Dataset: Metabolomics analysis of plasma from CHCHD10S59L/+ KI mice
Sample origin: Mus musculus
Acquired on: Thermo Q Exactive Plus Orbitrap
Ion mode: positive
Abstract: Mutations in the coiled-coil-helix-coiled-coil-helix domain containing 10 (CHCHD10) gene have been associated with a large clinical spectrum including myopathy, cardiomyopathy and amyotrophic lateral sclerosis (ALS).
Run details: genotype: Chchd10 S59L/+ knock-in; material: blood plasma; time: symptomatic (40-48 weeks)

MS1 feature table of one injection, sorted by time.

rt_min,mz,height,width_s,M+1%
12.12,266.161,2.1e5,4,-
12.12,315.153,1.9e5,3,-
12.13,104.071,2.9e5,2,-
12.17,59.061,2.4e5,30,-
12.18,100.076,3.8e5,51,-
12.18,104.071,2.9e5,4,-
12.18,73.029,2.1e5,4,-
12.19,60.045,4.9e5,12,-
12.23,84.045,2.0e5,14,-
12.25,188.129,2.7e5,31,-
12.29,104.071,3.0e5,10,-
12.30,73.029,1.9e5,7,-
12.32,314.147,2.3e5,5,-
12.33,74.061,5.4e5,4,-
12.34,124.087,3.4e5,3,10
12.35,74.061,4.4e5,1,-
12.42,104.071,2.8e5,3,-
12.42,248.114,1.0e6,4,13
12.44,148.043,9.9e5,4,6
12.45,124.087,3.3e5,11,-
12.45,398.195,4.0e5,5,18
12.46,73.029,2.1e5,13,-
12.48,174.113,6.4e5,5,9
12.48,74.061,5.4e5,24,4
12.50,192.124,1.2e6,6,9
12.52,100.076,3.6e5,7,-
12.53,60.045,4.8e5,16,-
12.53,73.029,1.8e5,4,-
12.55,139.988,2.6e5,73,-
12.57,104.071,2.8e5,11,-
12.61,149.024,3.3e5,8,-
12.69,125.987,2.5e5,35,-
12.70,73.029,1.8e5,6,-
12.70,102.092,3.9e5,19,-
12.77,114.067,5.3e5,62,-
12.83,74.061,5.5e5,6,-
12.84,204.135,2.1e5,110,-
12.85,73.029,2.1e5,8,-
12.87,60.045,4.6e5,20,-
12.87,73.029,1.8e5,1,-
12.93,74.061,5.7e5,9,-
12.99,125.987,3.2e5,19,-
13.00,104.071,3.0e5,39,-
13.00,73.029,2.0e5,10,-
13.01,104.108,4.8e5,8,-
13.01,124.087,3.2e5,5,-
13.03,112.076,6.1e5,5,-
13.04,74.061,5.9e5,26,-
13.04,60.045,4.7e5,21,-
13.06,140.144,4.6e5,4,9
13.06,151.097,2.5e5,171,-
13.07,73.029,1.8e5,2,-
13.08,112.076,5.4e5,1,-
13.11,102.092,3.6e5,20,10
13.12,113.084,2.0e5,2,-
13.13,188.129,2.1e5,7,-
13.13,104.108,5.0e5,14,-
13.14,113.085,3.0e5,4,-
13.14,252.110,2.3e5,4,15
13.15,231.171,6.4e5,5,17
13.15,96.064,5.5e5,5,-
13.20,73.029,1.8e5,2,-
13.21,112.076,6.3e5,5,-
13.24,113.108,4.4e5,7,7
13.25,73.029,1.9e5,3,-
13.28,73.029,2.0e5,3,-
13.29,125.987,3.9e5,34,-
13.31,102.092,4.2e5,4,-
13.31,112.076,5.6e5,9,-
13.31,104.108,5.2e5,9,-
13.34,177.132,3.5e5,6,-
13.35,70.066,3.8e5,18,-
13.36,93.045,1.8e5,2,-
13.39,151.097,2.9e5,28,-
13.39,132.066,2.6e5,4,-
13.40,93.045,3.3e5,2,-
13.41,274.140,2.3e5,10,-
13.42,111.075,9.3e5,11,-
13.42,305.125,2.1e5,12,-
13.42,120.102,3.8e5,20,-
13.42,240.030,1.9e5,12,-
13.43,178.059,9.0e5,9,7
13.43,93.045,3.5e5,2,-
13.44,132.077,5.1e5,1,-
13.44,204.124,2.3e5,2,-
13.44,114.067,4.4e5,4,-
13.44,100.076,3.8e5,65,-
13.44,111.069,2.3e5,5,-
13.44,73.029,2.0e5,4,-
13.45,111.056,2.5e5,8,-
13.46,93.045,3.6e5,5,-
13.46,234.055,2.8e5,10,-
13.46,144.983,2.0e5,33,-
13.46,157.074,5.0e5,10,-
13.46,61.041,6.9e5,292,-
13.46,74.061,5.2e5,3,-
13.46,111.069,2.4e5,4,-
13.47,60.045,5.2e5,18,-
13.47,102.092,3.7e5,26,-
13.48,354.013,1.9e5,7,-
13.50,114.067,5.2e5,37,-
13.50,74.061,4.6e5,1,-
13.50,120.102,3.4e5,1,-
13.53,59.061,2.4e5,83,-
13.53,73.029,2.2e5,9,-
13.54,120.102,3.2e5,2,-
13.54,157.109,2.3e5,2,-
13.55,175.057,2.2e5,1,-
13.55,112.076,5.2e5,5,-
13.55,149.024,3.9e5,72,-
13.55,236.150,2.2e5,5,-
13.56,132.077,2.8e5,1,-
13.57,159.096,2.0e5,6,-
13.57,349.232,1.6e6,3,14
13.57,130.098,1.6e6,6,7
13.57,70.066,1.3e6,4,-
13.57,157.109,3.5e5,4,-
13.57,132.066,3.1e5,57,-
13.58,292.199,1.4e6,5,-
13.58,197.101,8.9e5,7,-
13.58,371.214,6.3e5,4,14
13.58,130.159,3.5e5,247,-
13.59,253.097,7.0e5,6,-
13.59,74.061,6.4e5,6,-
13.59,114.103,3.1e5,6,-
13.59,151.097,3.0e5,33,-
13.59,178.123,1.9e5,120,-
13.60,70.066,1.2e6,5,5
13.60,241.032,3.6e5,12,-
13.61,104.108,5.7e5,16,-
13.62,523.131,2.9e5,6,22
13.62,60.045,4.7e5,19,-
13.62,124.087,3.4e5,65,-
13.63,349.019,1.4e6,8,12
13.63,59.061,2.3e5,34,-
13.63,69.046,1.9e5,236,-
13.63,120.102,3.9e5,9,-
13.63,189.135,3.4e5,5,-
13.64,150.128,2.9e5,447,-
13.68,70.066,5.5e5,19,-
13.70,112.076,5.7e5,7,-
13.72,74.061,5.0e5,9,-
13.72,448.292,1.9e5,36,-
13.76,104.108,5.2e5,12,-
13.76,132.077,4.1e5,2,-
13.79,74.061,5.1e5,11,-
13.83,102.092,3.5e5,27,-
13.83,104.071,3.0e5,36,-
13.86,138.103,1.2e6,5,-
13.87,357.214,6.0e5,10,-
13.90,104.108,3.9e5,7,7
13.94,73.029,1.9e5,6,-
13.96,73.029,1.9e5,2,-
13.97,86.061,6.1e5,67,-
13.99,112.076,6.2e5,34,-
14.01,125.987,3.9e5,38,-
14.02,282.280,4.6e5,4,24
14.02,114.056,2.2e5,9,-
14.04,189.135,6.9e5,5,8
14.05,74.061,4.7e5,9,-
14.06,104.108,4.2e5,5,-
14.09,73.029,1.8e5,4,-
14.10,114.067,3.0e5,2,-
14.12,60.045,4.5e5,19,-
14.13,120.102,3.7e5,36,-
14.14,104.108,4.0e5,31,-
14.15,104.071,2.9e5,26,-
14.16,114.067,3.0e5,3,-
14.16,73.029,1.9e5,2,-
14.17,97.077,7.3e5,6,6
14.17,74.061,4.9e5,6,-
14.17,127.100,2.9e5,5,8
14.18,84.960,1.8e5,62,-
14.19,100.076,3.5e5,61,-
14.21,114.067,3.4e5,38,-
14.24,73.029,1.9e5,5,-
14.26,175.119,8.1e5,7,-
14.27,60.045,4.1e5,4,-
14.27,59.061,2.2e5,8,-
14.30,74.061,5.0e5,7,-
14.30,89.108,3.9e5,5,-
14.32,189.135,5.5e5,5,8
14.32,60.045,4.1e5,3,-
14.33,59.061,2.2e5,6,-
14.39,120.102,3.3e5,7,-
14.41,124.087,3.0e5,7,-
14.42,102.092,3.5e5,2,-
14.42,221.150,3.3e5,5,-
14.44,125.987,3.9e5,31,-
14.44,104.071,3.2e5,23,-
14.44,73.029,1.8e5,5,-
14.45,60.045,4.5e5,16,-
14.48,120.102,3.9e5,14,-
14.49,74.061,5.5e5,14,-
14.53,73.029,1.9e5,3,-
14.56,175.119,9.5e5,13,-
14.56,133.098,4.9e5,5,-
14.56,295.151,4.0e5,6,15
14.56,205.155,3.6e5,4,-
14.56,221.150,2.0e5,6,-
14.57,132.077,3.3e5,3,-
14.58,74.061,4.8e5,2,-
14.58,233.150,2.8e5,5,13
14.58,231.066,2.2e5,10,-
14.58,177.124,2.2e5,5,-
14.59,112.076,6.7e5,20,-
14.59,149.024,3.4e5,18,-
14.60,124.087,3.7e5,19,-
14.60,349.139,3.4e5,6,-
14.61,151.097,3.0e5,58,-
14.61,74.061,4.8e5,2,-
14.61,101.108,3.8e5,5,-
14.61,129.103,1.5e6,6,-
14.61,331.166,3.7e5,6,14
14.61,492.237,2.2e5,5,-
14.61,191.077,2.1e5,6,-
14.62,169.095,3.1e5,6,-
14.62,477.272,2.5e5,5,25
14.63,148.110,6.1e5,6,-
14.63,133.098,3.5e5,8,-
14.63,102.092,4.3e5,24,-
14.63,174.124,1.9e5,6,-
14.65,73.029,2.0e5,8,-
14.66,130.071,1.9e5,7,-
14.67,70.066,4.4e5,2,-
14.67,114.056,2.6e5,132,-
14.68,204.135,6.8e5,5,11
14.68,72.082,5.5e5,112,-
14.69,70.066,4.1e5,63,-
14.70,251.161,2.5e5,8,15
14.72,175.145,2.3e5,5,12
14.74,74.061,4.8e5,7,-
14.74,125.987,3.4e5,2,-
14.79,124.087,3.4e5,3,-
14.83,73.029,2.0e5,5,-
14.83,60.045,4.8e5,13,-
14.84,188.140,3.6e5,6,9
14.86,74.061,5.0e5,4,-
14.88,74.061,4.4e5,2,4
14.88,149.024,3.2e5,15,-
14.90,74.061,4.3e5,1,-
14.93,73.029,1.9e5,5,-
14.95,74.061,4.9e5,3,-
14.96,309.167,9.1e5,11,15
14.98,74.061,4.9e5,4,-
15.00,276.193,1.8e5,4,-
15.00,204.148,1.9e5,5,-
15.03,171.096,3.9e5,16,-
15.03,59.061,2.4e5,57,-
15.03,124.087,1.5e6,18,7
15.03,114.067,3.1e5,24,-
15.04,120.102,3.6e5,62,-
15.04,104.108,3.4e5,6,5
15.06,109.077,1.9e5,13,-
15.07,74.061,4.9e5,3,-
15.07,104.071,2.6e5,35,-
15.08,125.987,4.0e5,28,-
15.08,147.085,3.1e5,109,-
15.09,74.061,5.2e5,9,-
15.10,427.097,1.9e5,23,-
15.10,100.076,3.6e5,36,-
15.11,73.029,1.9e5,4,-
15.13,60.045,4.4e5,7,-
15.14,240.100,1.8e5,5,-
15.25,73.029,1.9e5,9,-
15.26,125.987,3.7e5,9,-
15.29,74.061,4.9e5,10,-
15.31,60.045,4.7e5,1,-
15.34,60.045,3.5e5,2,-
15.35,100.076,3.6e5,6,-
15.38,60.045,4.4e5,11,-
15.38,84.082,3.3e5,7,7
15.39,98.097,3.1e5,6,-
15.40,144.102,2.6e5,7,-
15.40,73.029,1.9e5,2,-
15.41,74.061,5.0e5,2,-
15.41,151.097,2.6e5,20,-
15.43,74.061,5.0e5,3,-
15.44,282.280,1.1e6,1,17
15.44,280.264,2.6e5,1,-
15.44,151.097,2.6e5,2,-
15.44,296.259,1.9e5,2,-
15.45,114.067,2.7e5,22,-
15.46,125.987,3.4e5,6,-
15.46,84.960,1.9e5,63,-
15.48,73.029,1.9e5,5,-
15.51,74.061,5.4e5,7,-
15.51,73.029,1.9e5,4,-
15.54,104.108,4.0e5,9,-
15.57,448.292,1.8e5,61,-
15.61,73.029,1.9e5,5,-
15.62,74.061,5.0e5,3,-
15.65,114.092,5.6e5,104,-
15.65,74.061,4.9e5,4,-
15.70,125.071,2.1e5,4,-
15.70,188.176,3.4e5,6,11
15.71,114.067,2.7e5,16,-
15.73,151.097,3.1e5,18,-
15.73,178.123,2.0e5,208,-
15.74,74.061,5.3e5,2,-
15.74,60.045,5.3e5,23,-
15.74,95.061,4.1e5,3,8
15.74,171.090,7.0e5,10,-
15.75,95.061,4.3e5,1,7
15.75,104.108,3.7e5,30,-
15.76,248.070,3.9e5,9,-
15.76,172.097,2.6e5,9,9
15.76,124.087,6.1e5,8,-
15.76,125.071,3.2e5,7,-
15.77,74.061,5.5e5,2,-
15.77,96.069,4.7e5,5,-
15.77,120.102,3.5e5,4,-
15.77,97.077,2.9e5,11,-
15.78,95.061,4.3e5,2,-
15.78,136.112,3.2e5,55,-
15.78,109.077,8.3e5,10,9
15.79,170.116,3.2e5,11,-
15.79,73.029,1.8e5,6,-
15.80,74.061,5.3e5,6,-
15.83,124.087,4.5e5,12,-
15.83,125.071,2.5e5,8,-
15.87,95.061,2.1e5,2,-
15.88,104.071,2.8e5,52,-
15.91,125.987,4.0e5,23,-
15.91,73.029,1.8e5,4,-
15.93,110.072,2.1e5,5,-
15.96,144.102,3.4e5,6,10
15.97,161.129,4.8e5,4,9
16.01,171.150,6.0e5,12,11
16.01,100.076,4.4e5,128,-
16.01,73.029,2.0e5,5,-
16.01,70.066,3.6e5,36,-
16.03,60.045,4.6e5,14,-
16.07,132.077,1.9e5,1,-
16.09,125.987,3.4e5,30,-
16.10,74.061,5.3e5,13,-
16.10,114.067,3.1e5,51,-
16.14,73.029,1.9e5,4,-
16.18,156.077,2.8e5,7,7
16.22,74.061,5.4e5,15,-
16.22,60.045,4.7e5,11,-
16.23,73.029,1.9e5,3,-
16.28,124.087,2.8e5,5,-
16.36,98.985,2.2e5,79,-
16.38,58.066,2.0e5,2,-
16.39,125.000,5.9e5,2,-
16.40,60.045,5.2e5,7,-
16.40,149.024,3.8e5,104,14
16.40,239.150,2.5e5,470,-
16.41,184.074,9.8e5,4,7
16.41,553.170,6.1e5,3,-
16.41,526.199,4.7e5,4,41
16.41,98.985,3.7e5,4,-
16.41,195.123,3.5e5,468,-
16.41,58.066,3.5e5,3,-
16.41,654.751,2.3e5,3,-
16.41,86.097,2.2e5,2,-
16.41,221.019,1.9e5,5,-
16.41,124.087,3.3e5,14,-
16.41,114.056,2.7e5,32,-
16.41,286.071,2.0e5,3,-
16.42,296.067,1.5e6,6,-
16.42,259.108,7.7e5,4,-
16.42,125.000,7.1e5,3,-
16.42,534.188,6.6e5,3,43
16.42,794.301,6.4e5,3,-
16.42,405.636,4.7e5,3,24
16.42,102.092,3.8e5,121,-
16.42,151.097,3.4e5,113,-
16.42,357.028,3.1e5,6,-
16.42,342.063,2.7e5,7,-
16.42,662.740,2.7e5,3,66
16.42,568.126,3.0e5,4,-
16.42,86.097,2.5e5,1,-
16.42,526.700,2.3e5,4,-
16.42,73.029,2.2e5,4,-
16.43,277.084,3.6e5,5,-
16.43,61.041,7.0e5,3,-
16.43,74.061,5.8e5,8,-
16.43,158.154,4.9e5,426,-
16.44,132.066,3.2e5,203,-
16.44,98.985,3.0e5,2,-
16.45,70.066,3.6e5,3,-
16.46,114.092,5.5e5,79,-
16.47,177.124,2.2e5,13,-
16.47,154.134,9.4e5,5,9
16.50,74.061,5.0e5,2,-
16.53,161.129,4.5e5,7,8
16.56,74.061,5.2e5,12,-
16.58,73.029,1.8e5,3,-
16.59,104.071,2.7e5,34,-
16.62,60.045,5.0e5,22,-
16.68,124.087,2.8e5,12,-
16.76,74.061,4.8e5,4,-
16.84,104.071,2.8e5,42,-
16.86,74.061,5.0e5,7,-
16.91,136.112,3.4e5,90,-
16.91,60.045,4.5e5,6,-
16.93,124.087,2.6e5,6,-
16.94,70.066,3.8e5,56,-
